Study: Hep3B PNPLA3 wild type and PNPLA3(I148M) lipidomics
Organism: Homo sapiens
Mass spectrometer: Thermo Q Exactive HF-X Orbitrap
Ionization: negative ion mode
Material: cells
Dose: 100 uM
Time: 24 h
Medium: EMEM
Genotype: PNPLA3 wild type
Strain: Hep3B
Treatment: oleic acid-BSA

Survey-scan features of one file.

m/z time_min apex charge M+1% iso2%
845.5215 10.13 5.2e4 - - -
781.4840 10.13 5.1e4 - - -
812.5258 10.14 9.4e4 - - -
1604.0871 10.14 6.5e4 1 113 -
236.9298 10.14 5.9e4 - - -
1090.4775 10.14 5.5e4 - - -
824.1063 10.14 5.2e4 - - -
788.5174 10.14 4.6e4 - - -
1136.6554 10.16 3.3e5 1 56 17
954.5025 10.16 1.1e5 1 55 -
1848.2141 10.16 1.1e5 1 58 -
1204.6419 10.16 7.6e4 - - -
814.5256 10.16 5.9e4 - - -
280.9828 10.16 5.7e4 - - -
1058.6406 10.16 5.4e4 - - -
1028.5065 10.17 7.6e4 1 61 -
824.9805 10.17 5.3e4 - - -
215.0920 10.17 5.0e4 - - -
856.5099 10.17 4.9e4 - - -
227.0921 10.18 6.2e4 - - -
206.1411 10.18 4.2e4 - - -
987.5391 10.20 6.8e4 - - -
895.5342 10.22 1.7e5 1 55 -
813.4905 10.22 8.5e4 - - -
242.1758 10.22 6.3e4 - - -
918.5480 10.23 3.4e5 1 59 20
871.5340 10.25 1.9e5 1 57 -
1542.0528 10.25 1.4e5 1 78 50
499.4356 10.25 7.1e4 - - -
986.5343 10.26 1.1e5 - - -
736.8640 10.26 7.6e4 - - -
934.4372 10.26 7.3e4 - - -
730.6975 10.26 6.9e4 - - -
409.3109 10.26 6.4e4 - - -
791.6145 10.26 6.1e4 - - -
1516.0367 10.26 5.7e4 - - -
742.3552 10.26 5.3e4 - - -
872.4673 10.27 2.0e5 1 38 -
940.4549 10.27 1.1e5 - - -
866.4490 10.27 9.9e4 - - -
1630.1030 10.27 6.3e4 - - -
791.5418 10.29 1.0e5 - - -
674.4762 10.29 8.3e4 - - -
814.5568 10.29 7.1e4 - - -
619.4667 10.29 7.0e4 - - -
708.5177 10.31 1.4e5 - - -
244.9851 10.31 1.4e5 - - -
1501.0065 10.31 5.9e4 - - -
756.4074 10.35 1.0e5 - - -
1568.0676 10.35 9.5e4 - - -
211.0971 10.35 7.4e4 - - -
207.0882 10.35 6.9e4 - - -
898.4823 10.37 3.3e5 1 51 -
892.4655 10.37 2.5e5 1 46 -
397.3685 10.37 1.8e5 - - -
966.4693 10.37 1.3e5 - - -
846.4695 10.37 1.0e5 - - -
1511.0323 10.37 1.0e5 1 98 -
831.6470 10.37 1.0e5 - - -
815.5059 10.38 2.6e5 1 40 -
1526.0218 10.38 2.1e5 1 93 75
960.4531 10.38 1.3e5 - - -
876.4955 10.38 1.3e5 - - -
297.1529 10.38 9.4e4 - - -
1094.6835 10.39 2.3e5 1 68 -
571.4693 10.39 1.5e5 - - -
736.5849 10.39 9.4e4 - - -
681.6150 10.39 8.0e4 - - -
821.5176 10.41 2.8e5 - - -
1537.0471 10.41 2.1e5 1 121 65
508.4734 10.41 1.6e5 - - -
483.4416 10.41 1.2e5 - - -
768.6829 10.41 9.4e4 - - -
462.3225 10.41 8.7e4 - - -
227.0920 10.41 7.1e4 - - -
845.5969 10.42 1.9e5 - - -
951.5215 10.42 1.8e5 1 60 -
683.6085 10.42 9.1e4 - - -
239.0922 10.42 8.1e4 - - -
721.5855 10.44 2.1e5 1 63 -
544.4497 10.44 1.5e5 - - -
715.6125 10.44 1.1e5 - - -
816.6545 10.45 1.6e5 - - -
1658.0731 10.45 6.6e4 - - -
847.5356 10.47 3.6e5 - - -
713.4953 10.47 2.5e5 - - -
953.5351 10.47 1.5e5 - - -
760.5586 10.47 1.2e5 - - -
297.1622 10.47 8.2e4 - - -
846.5309 10.47 7.9e4 - - -
735.5814 10.48 2.4e5 - - -
228.9055 10.48 1.1e5 - - -
329.0325 10.48 1.0e5 - - -
909.5505 10.50 3.1e5 1 85 -
212.9103 10.50 1.7e5 - - -
699.6175 10.50 1.6e5 - - -
236.1051 10.50 1.3e5 - - -
712.6564 10.50 9.8e4 - - -
903.4917 10.51 3.3e5 1 76 -
1458.1481 10.51 3.1e5 1 93 51
383.3529 10.51 3.0e5 1 30 -
727.6006 10.51 2.7e5 1 52 -
795.5876 10.51 2.6e5 1 47 -
1570.0549 10.51 2.0e5 1 125 -
977.4955 10.51 1.7e5 - - -
971.4782 10.51 1.7e5 - - -
839.6161 10.51 1.6e5 - - -
857.4946 10.51 1.4e5 - - -
221.1543 10.51 9.9e4 - - -
701.5837 10.53 2.9e5 1 54 -
271.0160 10.53 2.4e5 - - -
774.1306 10.53 2.2e5 - - -
873.4584 10.53 2.1e5 - - -
743.5944 10.53 2.1e5 1 75 -
823.6234 10.53 2.0e5 1 78 -
411.3842 10.53 1.0e5 - - -
887.5122 10.53 1.0e5 - - -
299.9189 10.54 3.4e5 - - -
214.4482 10.54 3.0e5 - - -
768.2930 10.54 1.8e5 - - -
1474.1437 10.54 1.5e5 - - -
707.6320 10.54 8.8e4 - - -
780.8572 10.56 2.0e5 - - -
794.5570 10.56 1.3e5 - - -
302.8289 10.56 1.2e5 - - -
812.5854 10.57 1.5e5 - - -
816.6052 10.57 1.3e5 - - -
897.5504 10.59 3.7e5 1 42 -
1545.0883 10.59 1.3e5 - - -
1515.0828 10.59 1.1e5 - - -
841.6275 10.59 1.0e5 - - -
747.2027 10.60 2.6e5 - - -
878.5271 10.60 1.7e5 - - -
294.1789 10.60 7.2e4 - - -
747.1713 10.62 2.2e5 - - -
831.5284 10.62 1.5e5 - - -
748.6698 10.62 1.1e5 - - -
688.4958 10.62 9.0e4 - - -
741.6455 10.63 3.1e5 - - -
742.6327 10.63 1.9e5 - - -
1518.1188 10.64 3.1e5 1 83 49
747.9507 10.64 2.6e5 1 54 -
748.4893 10.64 2.4e5 - - -
748.2030 10.64 1.5e5 - - -
534.4886 10.66 3.2e5 - - -
861.5446 10.66 2.0e5 1 61 -
800.6114 10.66 1.5e5 - - -
1511.0899 10.66 1.2e5 - - -
242.9432 10.66 1.0e5 - - -
1587.1093 10.66 9.2e4 - - -
737.5379 10.67 1.9e5 - - -
820.5709 10.67 1.3e5 - - -
764.5553 10.67 1.2e5 - - -
1026.2528 10.67 8.4e4 1 82 -
735.5081 10.67 7.5e4 - - -
570.4656 10.69 1.2e5 - - -
945.5111 10.69 1.0e5 - - -
241.9958 10.69 7.9e4 - - -
344.9788 10.69 6.1e4 - - -
535.4924 10.70 1.1e5 - - -
918.5484 10.73 3.4e5 1 51 -
1553.1238 10.73 1.6e5 1 88 55
666.5323 10.73 8.6e4 - - -
986.5351 10.73 6.9e4 - - -
484.9996 10.73 5.9e4 - - -
212.8817 10.73 5.7e4 - - -
831.6476 10.75 1.5e5 - - -
297.1622 10.75 1.2e5 - - -
597.4849 10.75 1.1e5 - - -
210.8835 10.75 9.4e4 - - -
849.5660 10.76 2.4e5 - - -
264.9343 10.76 1.9e5 - - -
823.5453 10.76 1.8e5 - - -
977.7670 10.76 1.5e5 - - -
736.5847 10.76 1.4e5 - - -
545.3467 10.76 1.2e5 - - -
519.3470 10.76 7.9e4 - - -
473.2825 10.78 3.4e5 - - -
559.2269 10.78 2.6e5 - - -
747.5220 10.78 2.4e5 - - -
795.5179 10.78 2.3e5 - - -
232.9863 10.78 1.3e5 - - -
699.6169 10.78 1.2e5 - - -
686.4796 10.78 1.1e5 - - -
873.5536 10.78 1.1e5 - - -
329.2335 10.78 9.9e4 - - -
285.9085 10.78 9.2e4 - - -
233.9303 10.78 8.6e4 - - -
728.6042 10.78 5.9e4 - - -
475.3600 10.79 2.7e5 1 40 -
433.3297 10.79 2.3e5 - - -
455.4106 10.79 2.0e5 1 41 -
1453.0952 10.79 2.0e5 1 75 -
743.5950 10.79 1.6e5 - - -
553.3374 10.79 1.5e5 - - -
1556.0891 10.79 1.3e5 1 92 -
315.2538 10.79 1.1e5 - - -
737.5801 10.79 1.1e5 - - -
256.9549 10.79 9.6e4 - - -
474.3640 10.79 9.5e4 - - -
730.5807 10.79 7.9e4 - - -
1070.6857 10.79 7.9e4 - - -
297.2434 10.79 7.6e4 - - -
249.0324 10.79 5.6e4 - - -
311.1686 10.81 3.7e5 - - -
473.3441 10.81 2.7e5 - - -
511.3259 10.81 2.6e5 - - -
411.3841 10.81 1.7e5 - - -
439.4155 10.81 1.5e5 - - -
467.4468 10.81 1.3e5 - - -
501.2676 10.81 1.3e5 - - -
504.3543 10.81 1.2e5 - - -
850.6189 10.81 1.1e5 - - -
886.5055 10.81 1.1e5 - - -
313.2384 10.81 9.7e4 - - -
226.9656 10.81 8.8e4 - - -
503.3721 10.81 7.4e4 - - -
230.9555 10.81 6.9e4 - - -
243.1599 10.81 6.3e4 - - -
215.0921 10.81 5.0e4 - - -
531.3497 10.82 3.6e5 1 22 -
722.6158 10.82 3.4e5 1 57 -
325.1842 10.82 2.9e5 - - -
732.4967 10.82 2.8e5 - - -
479.3512 10.82 2.6e5 - - -
781.6317 10.82 2.5e5 - - -
485.2726 10.82 1.8e5 1 45 -
700.4923 10.82 1.6e5 1 46 -
709.4822 10.82 1.6e5 - - -
453.4314 10.82 1.5e5 - - -
748.5280 10.82 1.4e5 - - -
517.2626 10.82 1.3e5 - - -
204.0409 10.82 9.6e4 - - -
715.6125 10.82 9.2e4 - - -
383.3531 10.82 8.4e4 - - -
579.3136 10.82 7.9e4 - - -
800.5983 10.82 7.7e4 - - -
478.3554 10.82 7.6e4 - - -
515.4675 10.82 5.7e4 - - -
819.5201 10.84 3.6e5 1 34 -
659.4663 10.84 3.0e5 1 42 -
822.5299 10.84 2.8e5 - - -
1456.0583 10.84 2.5e5 1 105 -
914.5765 10.84 1.7e5 - - -
339.1996 10.84 1.6e5 - - -
745.5042 10.84 1.6e5 - - -
1582.1027 10.84 1.6e5 1 92 -
483.4418 10.84 1.5e5 - - -
297.1530 10.84 1.4e5 - - -
1488.1664 10.84 1.4e5 1 84 -
242.1759 10.84 1.4e5 - - -
747.5067 10.84 1.3e5 - - -
481.4623 10.84 1.1e5 - - -
851.6338 10.84 9.7e4 - - -
773.6409 10.84 9.6e4 - - -
484.4452 10.84 8.1e4 - - -
220.9702 10.84 6.8e4 - - -
531.2384 10.84 6.5e4 - - -
859.5345 10.85 2.8e5 1 42 -
720.5901 10.85 2.5e5 - - -
734.5358 10.85 2.4e5 1 72 37
1448.1263 10.85 1.9e5 - - -
721.5854 10.85 1.9e5 1 43 -
944.5633 10.85 1.7e5 - - -
830.5995 10.85 1.6e5 1 66 -
1462.0708 10.85 1.5e5 1 90 -
1568.0673 10.85 1.2e5 1 114 -
474.2859 10.85 1.1e5 - - -
808.5515 10.85 7.8e4 - - -
214.4498 10.87 2.0e5 - - -
762.1172 10.87 1.8e5 - - -
762.8805 10.87 1.5e5 - - -
1465.0736 10.87 1.4e5 1 74 42
1500.1451 10.87 9.8e4 1 123 -
692.5153 10.87 9.1e4 - - -
269.1314 10.87 6.6e4 - - -
481.3323 10.88 2.3e5 1 36 -
898.4830 10.88 2.3e5 - - -
769.5707 10.88 1.9e5 - - -
1594.0846 10.88 1.3e5 - - -
880.4875 10.88 1.2e5 - - -
750.8981 10.88 9.1e4 - - -
892.4648 10.90 1.8e5 - - -
750.6085 10.90 1.5e5 - - -
797.5167 10.90 1.0e5 - - -
756.5594 10.90 8.9e4 - - -
1526.0210 10.91 3.4e5 1 93 41
846.4704 10.91 7.4e4 - - -
691.5119 10.93 3.2e5 - - -
768.6821 10.93 1.7e5 - - -
756.4080 10.93 1.6e5 - - -
899.4867 10.93 1.3e5 - - -
714.5645 10.93 8.8e4 - - -
750.1470 10.93 8.6e4 - - -
1552.0370 10.94 3.6e5 1 85 52
766.5200 10.94 2.6e5 - - -
1562.0376 10.94 1.6e5 1 65 -
241.9959 10.94 7.0e4 - - -
212.9788 10.97 2.2e5 - - -
1482.0726 10.99 2.7e5 1 104 59
838.5593 10.99 2.6e5 1 57 -
1588.0547 10.99 1.3e5 - - -
788.1178 11.00 2.9e5 1 51 -
918.4815 11.00 2.8e5 1 67 -
782.1115 11.00 2.7e5 - - -
924.4993 11.00 2.7e5 - - -
795.0152 11.00 2.6e5 - - -
713.5608 11.00 2.1e5 - - -
788.9121 11.00 2.0e5 - - -
796.0314 11.00 1.5e5 - - -
783.1003 11.00 1.1e5 - - -
1589.0555 11.01 2.4e5 - - -
776.9235 11.01 1.6e5 - - -
788.9521 11.01 1.4e5 - - -
214.4459 11.03 3.5e5 - - -
720.4978 11.03 2.6e5 - - -
841.5711 11.03 1.0e5 - - -
776.6776 11.04 2.0e5 - - -
1546.0826 11.06 2.9e5 1 73 -
777.1518 11.06 2.1e5 - - -
1512.0974 11.06 1.2e5 - - -
1570.0817 11.07 2.8e5 1 84 -
716.4878 11.07 1.5e5 - - -
1608.1202 11.09 2.7e5 1 85 -
776.6525 11.10 3.4e5 - - -
685.4812 11.10 2.2e5 - - -
771.2684 11.10 2.0e5 - - -
783.9071 11.10 2.0e5 - - -
828.6133 11.10 1.6e5 - - -
722.5356 11.10 1.5e5 - - -
761.5785 11.10 1.3e5 - - -
206.6402 11.10 1.1e5 - - -
206.6450 11.10 9.2e4 - - -
746.5136 11.12 3.0e5 - - -
912.5195 11.12 2.0e5 - - -
302.8282 11.12 1.2e5 - - -
906.5022 11.13 2.9e5 1 56 -
1576.0781 11.13 2.0e5 1 94 -
761.5325 11.15 2.7e5 - - -
782.5326 11.15 1.3e5 - - -
937.5844 11.15 1.1e5 - - -
830.5729 11.16 2.1e5 - - -
758.5345 11.16 1.7e5 - - -
776.9592 11.17 2.8e5 - - -
1635.1432 11.17 1.8e5 - - -
935.5963 11.19 1.7e5 - - -
1421.0409 11.19 1.3e5 - - -
873.5502 11.21 2.8e5 - - -
425.4001 11.21 1.6e5 - - -
1610.1366 11.23 3.4e5 1 109 67
1566.0717 11.23 2.7e5 1 100 76
1473.0648 11.23 2.3e5 - - -
744.5472 11.23 2.2e5 - - -
857.5148 11.23 2.1e5 - - -
1548.0917 11.23 1.7e5 - - -
836.5819 11.23 1.6e5 - - -
929.5395 11.25 3.5e5 - - -
1592.0881 11.25 3.2e5 - - -
1619.1082 11.25 3.1e5 1 93 54
809.2291 11.25 1.9e5 - - -
1446.0510 11.25 1.8e5 - - -
200.6449 11.25 1.6e5 - - -
453.4315 11.25 1.4e5 - - -
222.8777 11.25 9.7e4 - - -
1601.0615 11.26 2.2e5 1 125 -
802.9638 11.29 2.1e5 - - -
689.5593 11.29 2.0e5 - - -
1454.0210 11.29 1.6e5 - - -
1562.1268 11.31 2.5e5 - - -
732.6944 11.31 2.2e5 - - -
740.4750 11.31 1.8e5 - - -
1501.0252 11.32 2.9e5 - - -
825.5646 11.32 1.9e5 - - -
200.6402 11.32 1.5e5 - - -
1518.0715 11.34 3.3e5 - - -
1525.0897 11.34 3.0e5 - - -
1481.0353 11.34 1.8e5 - - -
932.5189 11.34 1.4e5 - - -
1526.0385 11.36 3.3e5 1 135 -
821.5338 11.36 3.0e5 - - -
899.5659 11.36 2.9e5 - - -
762.6002 11.36 2.7e5 - - -
701.5838 11.36 2.5e5 - - -
764.6291 11.38 3.6e5 - - -
221.3935 11.38 2.8e5 - - -
221.6438 11.38 2.0e5 - - -
894.2979 11.39 3.1e5 - - -
771.7386 11.39 2.5e5 - - -
878.9078 11.39 2.4e5 - - -
302.8295 11.39 2.2e5 - - -
221.6385 11.41 2.6e5 - - -
759.3907 11.41 2.5e5 - - -
1674.0693 11.41 2.4e5 - - -
764.1557 11.42 3.6e5 2 73 -
894.4823 11.42 3.4e5 1 54 -
802.5152 11.42 2.8e5 - - -
232.9314 11.42 2.6e5 - - -
710.6499 11.42 2.3e5 - - -
1552.0506 11.44 3.6e5 - - -
311.1686 11.44 3.2e5 - - -
